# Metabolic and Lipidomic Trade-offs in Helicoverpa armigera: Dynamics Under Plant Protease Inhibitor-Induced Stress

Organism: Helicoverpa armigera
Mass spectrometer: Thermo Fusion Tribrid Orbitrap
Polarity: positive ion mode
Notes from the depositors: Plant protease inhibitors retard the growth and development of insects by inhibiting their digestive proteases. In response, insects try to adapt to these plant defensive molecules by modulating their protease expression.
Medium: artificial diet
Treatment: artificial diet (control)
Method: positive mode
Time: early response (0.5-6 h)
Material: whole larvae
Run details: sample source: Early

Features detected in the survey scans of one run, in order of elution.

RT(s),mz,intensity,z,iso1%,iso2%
413,635.496,5.4e4,-,-,-
413,481.386,4.6e4,-,-,-
413,647.445,4.6e4,-,-,-
413,491.370,4.6e4,-,-,-
413,565.347,4.4e4,-,-,-
413,622.463,4.2e4,-,-,-
413,609.469,3.7e4,-,-,-
413,478.383,3.7e4,-,-,-
415,703.521,9.9e5,1,47,8
415,549.373,5.6e5,1,31,7
415,725.503,5.4e5,1,45,-
415,544.417,3.9e5,1,31,-
415,629.474,2.4e5,1,39,-
415,571.355,1.8e5,1,35,-
415,772.508,1.8e5,1,43,-
415,747.485,1.7e5,1,52,-
415,940.526,1.3e5,1,42,-
415,794.490,1.0e5,-,-,-
415,945.481,9.1e4,-,-,-
415,440.308,8.2e4,-,-,-
415,637.439,7.2e4,1,45,-
415,642.490,7.2e4,-,-,-
415,810.522,6.7e4,-,-,-
415,962.627,6.4e4,-,-,-
415,537.295,5.5e4,-,-,-
415,967.463,5.4e4,1,51,-
415,816.473,5.2e4,-,-,-
415,788.504,5.0e4,-,-,-
415,635.482,4.7e4,-,-,-
415,556.418,4.6e4,-,-,-
415,653.433,4.2e4,-,-,-
415,467.800,4.1e4,-,-,-
415,968.697,3.9e4,-,-,-
415,768.513,3.8e4,-,-,-
416,611.463,9.4e4,1,38,-
416,770.492,9.0e4,-,-,-
416,645.468,7.3e4,1,43,-
416,560.427,4.5e4,-,-,-
416,522.381,4.3e4,-,-,-
416,1008.728,4.0e4,-,-,-
418,500.464,1.9e5,1,32,-
418,339.152,6.4e4,-,-,-
418,582.433,5.1e4,-,-,-
420,685.511,1.7e5,1,53,-
420,655.494,1.4e5,-,-,-
420,786.524,8.1e4,1,51,-
420,747.529,7.7e4,-,-,-
420,627.457,6.6e4,1,52,-
420,482.417,6.0e4,-,-,-
420,426.464,5.9e4,-,-,-
420,352.895,5.6e4,-,-,-
422,510.352,6.8e4,-,-,-
422,493.347,6.2e4,-,-,-
422,667.450,5.3e4,-,-,-
424,406.326,9.4e5,1,25,-
424,552.399,3.8e5,1,32,-
424,659.445,7.6e4,1,38,-
424,726.018,7.1e4,-,-,-
424,488.391,6.0e4,-,-,-
424,333.165,5.3e4,-,-,-
424,894.568,4.5e4,-,-,-
426,384.345,7.6e5,1,26,4
426,654.490,3.3e5,-,-,-
426,544.360,2.2e5,1,28,-
426,651.490,1.1e5,1,53,-
426,704.005,1.0e5,2,49,-
426,878.572,7.2e4,-,-,-
426,673.474,5.6e4,-,-,-
426,607.453,4.7e4,-,-,-
426,746.493,4.3e4,-,-,-
427,574.381,1.5e5,1,29,-
427,365.339,1.4e5,1,31,-
427,906.539,1.0e5,1,53,-
427,379.245,8.9e4,-,-,-
427,405.331,7.3e4,-,-,-
427,643.450,7.3e4,-,-,-
427,808.578,5.0e4,-,-,-
427,874.781,4.2e4,-,-,-
429,617.472,2.2e5,1,45,-
429,577.479,2.0e5,1,48,-
429,651.417,1.5e5,1,39,-
429,310.308,1.5e5,1,25,-
429,407.364,9.4e4,-,-,-
429,662.495,9.2e4,1,45,-
429,420.882,8.6e4,-,-,-
429,425.375,6.9e4,-,-,-
429,796.506,5.2e4,-,-,-
429,719.514,5.2e4,-,-,-
429,465.367,5.1e4,-,-,-
429,639.453,4.6e4,-,-,-
429,563.425,4.6e4,-,-,-
429,658.522,4.6e4,-,-,-
429,473.359,3.9e4,-,-,-
431,374.339,9.8e5,1,26,-
431,629.435,4.8e5,1,44,-
431,507.302,3.1e5,1,31,-
431,271.240,3.0e5,-,-,-
431,257.225,2.4e5,1,19,-
431,283.240,2.1e5,1,21,-
431,633.467,1.4e5,1,47,-
431,275.235,1.4e5,1,27,-
431,461.371,1.3e5,1,47,-
431,804.549,1.3e5,1,54,-
431,639.499,1.1e5,-,-,-
431,681.491,1.1e5,2,106,-
431,269.225,1.1e5,-,-,-
431,301.250,1.1e5,-,-,-
431,365.103,9.4e4,-,-,-
431,697.532,9.2e4,1,48,-
431,759.568,9.0e4,-,-,-
431,329.318,8.8e4,-,-,-
431,514.407,7.9e4,-,-,-
431,589.442,7.8e4,-,-,-
431,259.240,7.6e4,-,-,-
431,261.220,7.5e4,-,-,-
431,243.209,6.7e4,-,-,-
431,255.209,6.6e4,-,-,-
431,313.287,6.2e4,-,-,-
431,1006.713,6.1e4,1,67,-
431,828.532,5.8e4,-,-,-
431,229.194,5.6e4,-,-,-
431,771.495,5.3e4,-,-,-
431,542.318,5.0e4,-,-,-
431,612.517,5.0e4,-,-,-
431,818.487,5.0e4,-,-,-
431,306.850,4.6e4,-,-,-
431,856.560,3.7e4,-,-,-
433,624.480,8.2e5,1,40,5
433,462.391,6.8e5,1,30,-
433,818.526,4.7e5,1,46,-
433,299.271,2.5e5,1,33,-
433,966.624,2.3e5,1,62,-
433,971.580,1.6e5,1,51,-
433,659.477,1.5e5,2,69,-
433,593.475,1.1e5,-,-,-
433,448.375,9.5e4,-,-,-
433,701.505,8.6e4,1,42,-
433,327.302,7.8e4,-,-,-
433,289.251,6.9e4,-,-,-
433,287.235,6.6e4,-,-,-
433,761.514,6.2e4,-,-,-
433,519.363,6.0e4,-,-,-
433,792.474,4.5e4,-,-,-
433,309.240,4.3e4,-,-,-
433,966.682,4.2e4,-,-,-
433,645.409,4.1e4,-,-,-
433,857.569,3.8e4,-,-,-
433,401.339,3.7e4,-,-,-
435,791.558,3.5e5,-,-,-
435,525.295,1.9e5,1,38,-
435,679.522,1.7e5,1,43,-
435,478.420,1.6e5,1,26,-
435,593.282,1.0e5,-,-,-
435,852.615,8.1e4,1,55,-
435,816.512,7.8e4,1,42,-
435,661.270,7.2e4,-,-,-
435,754.498,5.4e4,-,-,-
435,611.424,3.9e4,-,-,-
437,638.495,2.9e5,-,-,-
437,723.548,1.7e5,1,38,-
437,637.464,1.7e5,2,85,-
437,677.506,1.3e5,-,-,-
437,522.352,5.6e4,-,-,-
437,835.583,5.1e4,-,-,-
437,778.534,4.8e4,-,-,-
439,794.528,6.2e5,1,44,-
439,449.282,5.4e5,1,22,-
439,560.428,1.5e5,1,35,-
439,511.252,1.4e5,1,27,-
439,443.265,1.3e5,1,24,-
439,606.468,8.0e4,1,37,-
439,559.469,4.5e4,-,-,-
440,359.313,3.4e5,1,25,-
440,341.303,2.8e5,1,19,-
440,774.524,1.8e5,-,-,-
440,397.269,1.5e5,1,24,-
440,648.386,1.4e5,1,39,-
440,615.953,9.3e4,-,-,-
440,752.482,8.5e4,1,54,-
440,579.239,7.1e4,-,-,-
440,707.554,6.8e4,1,53,-
440,801.571,6.7e4,-,-,-
440,376.340,6.5e4,-,-,-
440,736.487,5.6e4,-,-,-
440,1004.697,5.2e4,-,-,-
440,533.234,4.9e4,-,-,-
440,754.542,4.6e4,-,-,-
440,407.288,3.7e4,-,-,-
442,739.601,7.8e5,1,51,13
442,790.555,7.4e5,-,-,-
442,806.549,3.3e5,1,48,16
442,992.734,1.0e5,1,62,-
442,748.508,9.4e4,1,45,-
442,546.397,4.5e4,-,-,-
442,742.632,4.3e4,-,-,-
442,298.308,4.0e4,-,-,-
442,757.560,3.9e4,-,-,-
444,502.407,1.7e5,1,28,-
444,593.438,1.6e5,2,68,-
444,656.507,8.4e4,-,-,-
444,746.531,7.6e4,1,45,-
444,615.495,5.0e4,-,-,-
444,594.478,4.7e4,-,-,-
444,537.295,4.6e4,-,-,-
446,780.549,2.4e5,1,49,-
446,571.425,1.6e5,2,57,-
446,775.527,7.0e4,-,-,-
446,822.604,4.3e4,-,-,-
448,832.565,7.5e5,1,47,11
448,670.521,2.0e5,1,42,-
448,507.362,1.6e5,1,30,-
448,744.513,5.1e4,-,-,-
450,725.503,2.6e5,1,44,-
450,336.324,2.2e5,1,25,-
450,661.461,8.0e4,1,51,-
450,557.558,5.0e4,-,-,-
450,414.355,4.8e4,-,-,-
450,998.693,4.2e4,-,-,-
450,482.454,4.0e4,-,-,-
451,684.537,3.5e5,1,42,8
451,854.547,1.3e5,1,59,-
451,549.412,1.3e5,2,68,-
451,377.339,7.2e4,-,-,-
451,488.869,6.5e4,-,-,-
451,673.499,5.7e4,1,60,-
451,747.484,5.7e4,1,53,-
451,423.282,5.0e4,-,-,-
451,790.519,4.7e4,1,48,-
453,615.456,3.4e5,1,44,-
453,533.378,1.9e5,1,40,-
453,528.423,1.4e5,1,36,-
453,820.543,1.3e5,1,47,-
453,990.718,1.1e5,1,67,-
453,362.924,1.1e5,-,-,-
453,498.898,1.1e5,-,-,-
453,675.476,9.6e4,1,39,-
453,590.511,7.6e4,1,50,-
453,850.599,6.1e4,1,57,-
453,556.856,5.7e4,-,-,-
453,492.881,5.4e4,2,45,-
453,358.306,4.3e4,-,-,-
455,788.539,2.4e5,1,47,-
455,527.399,1.1e5,2,56,-
455,641.547,7.7e4,1,49,-
455,699.548,6.5e4,1,51,-
455,624.844,5.6e4,-,-,-
455,470.417,4.6e4,-,-,-
455,429.402,4.1e4,-,-,-
455,675.513,4.1e4,-,-,-
457,663.529,1.9e5,1,51,-
457,660.537,1.3e5,1,39,-
457,631.490,8.2e4,1,48,-
457,668.506,7.3e4,-,-,-
457,428.382,6.8e4,-,-,-
457,702.859,3.8e4,-,-,-
459,818.586,9.6e5,1,53,17
459,665.492,2.8e5,1,40,-
459,840.568,1.9e5,1,62,-
459,969.479,1.1e5,1,60,-
459,505.386,8.8e4,2,52,-
459,991.460,6.7e4,1,42,-
459,955.585,5.4e4,-,-,-
459,950.630,4.1e4,1,90,-
459,1059.447,4.0e4,-,-,-
461,947.497,1.6e5,1,47,14
461,436.339,8.8e4,1,31,-
461,673.461,4.7e4,-,-,-
462,353.339,2.1e5,1,26,-
462,429.237,1.4e5,1,28,-
462,440.443,5.2e4,-,-,-
462,490.422,5.1e4,-,-,-
462,483.373,4.6e4,-,-,-
462,435.319,4.3e4,-,-,-
462,603.510,4.1e4,-,-,-
462,621.520,4.0e4,-,-,-
464,539.311,8.5e5,1,33,5
464,607.298,4.0e5,1,34,7
464,942.541,3.7e5,1,47,15
464,494.357,2.9e5,1,29,-
464,675.285,2.8e5,1,31,-
464,279.157,2.0e5,1,16,-
464,661.512,1.9e5,1,46,-
464,397.380,1.8e5,1,32,-
464,563.369,1.3e5,1,32,-
464,725.564,1.3e5,1,52,-
464,756.558,1.2e5,1,47,-
464,691.508,1.1e5,1,52,-
464,665.256,7.6e4,-,-,-
464,573.280,7.0e4,-,-,-
464,551.298,6.4e4,-,-,-
464,879.246,5.3e4,-,-,-
464,580.337,5.1e4,-,-,-
464,581.380,4.9e4,-,-,-
464,733.243,4.4e4,-,-,-
466,925.515,8.7e5,1,50,15
466,295.261,1.4e5,1,19,-
466,772.508,1.2e5,1,50,-
466,597.269,1.2e5,1,33,-
466,263.235,1.1e5,1,25,-
466,686.553,9.1e4,1,46,-
466,1055.633,4.7e4,-,-,-
468,687.527,4.7e5,1,45,12
468,669.466,2.7e5,1,47,-
468,743.272,1.3e5,1,38,-
468,995.674,1.1e5,1,57,-
468,530.348,1.1e5,1,31,-
468,811.259,9.0e4,1,34,-
468,776.540,8.4e4,1,71,-
468,707.542,6.4e4,-,-,-
468,994.662,6.3e4,-,-,-
468,904.688,3.9e4,-,-,-
470,496.373,1.8e5,1,29,-
470,312.288,7.1e4,-,-,-
470,326.339,5.5e4,-,-,-
471,371.313,5.6e5,1,27,-
471,448.376,3.2e5,1,32,-
471,664.511,2.0e5,-,-,-
471,470.454,1.1e5,-,-,-
471,907.505,7.4e4,1,51,-
471,616.526,4.5e4,-,-,-
471,860.662,4.5e4,-,-,-
471,259.189,3.7e4,-,-,-
473,780.549,3.1e5,1,47,-
473,393.295,2.8e5,1,25,-
473,993.658,9.7e4,-,-,-
473,453.331,8.6e4,1,26,-
473,681.538,8.3e4,-,-,-
473,331.318,3.9e4,-,-,-
473,540.423,3.8e4,-,-,-
475,792.571,5.8e5,1,48,13
475,738.503,2.3e5,1,51,12
475,828.476,1.5e5,1,60,-
475,750.524,5.7e4,1,40,-
477,754.497,2.9e5,1,47,-
477,950.630,2.0e5,1,78,27
477,818.526,1.7e5,-,-,-
477,955.585,1.6e5,1,62,17
477,665.515,9.0e4,-,-,-
477,545.395,8.3e4,1,42,-
477,816.635,4.7e4,-,-,-
477,659.495,4.4e4,-,-,-
477,390.778,3.9e4,-,-,-
477,966.625,3.8e4,-,-,-
479,368.423,3.3e5,1,28,-
479,820.542,2.6e5,1,55,14
479,567.377,2.3e5,1,31,-
479,971.557,5.3e4,-,-,-
481,437.321,7.2e4,1,33,-
481,888.529,4.7e4,1,45,-
481,623.504,3.8e4,-,-,-
482,593.392,4.6e4,-,-,-
482,579.496,4.4e4,-,-,-
482,772.610,4.0e4,1,45,-
484,770.529,1.3e5,1,43,-
484,633.480,6.8e4,1,43,-
484,986.687,5.1e4,-,-,-
484,728.482,3.9e4,-,-,-
486,528.495,5.4e5,1,37,7
486,353.339,1.6e5,1,24,-
486,541.349,7.3e4,1,34,-
486,370.365,5.2e4,-,-,-
486,991.642,5.0e4,1,81,-
492,379.354,1.1e5,1,27,-
492,442.350,6.9e4,-,-,-
492,645.493,6.1e4,-,-,-
492,401.336,5.3e4,-,-,-
495,568.424,1.3e5,1,48,16
495,476.370,8.7e4,-,-,-
495,612.506,5.6e4,-,-,-
495,481.326,4.1e4,-,-,-
497,340.355,1.1e5,1,28,-
497,551.421,9.6e4,1,45,-
497,685.511,7.5e4,-,-,-
497,1006.656,6.2e4,1,75,-
497,454.495,4.3e4,-,-,-
497,454.459,4.1e4,-,-,-
499,679.521,5.0e5,1,41,-
499,367.355,1.9e5,1,23,-
499,1197.327,4.3e4,-,-,-
499,1197.994,3.8e4,-,-,-
501,389.336,7.1e4,-,-,-
501,1011.611,5.3e4,1,54,-
502,634.872,6.9e4,-,-,-
502,770.847,4.8e4,-,-,-
502,309.201,4.3e4,-,-,-
502,375.321,4.0e4,-,-,-
504,484.449,2.3e5,1,29,-
504,484.436,1.2e5,-,-,-
504,732.558,1.0e5,1,37,-
504,226.950,8.5e4,-,-,-
504,484.496,6.8e4,-,-,-
504,692.831,4.8e4,-,-,-
506,687.456,2.2e5,1,44,-
506,693.537,2.0e5,1,35,-
506,430.911,1.9e5,-,-,-
506,485.438,1.2e5,-,-,-
506,362.924,1.2e5,-,-,-
506,498.898,1.1e5,-,-,-
506,621.467,9.5e4,1,50,-
506,566.885,9.3e4,-,-,-
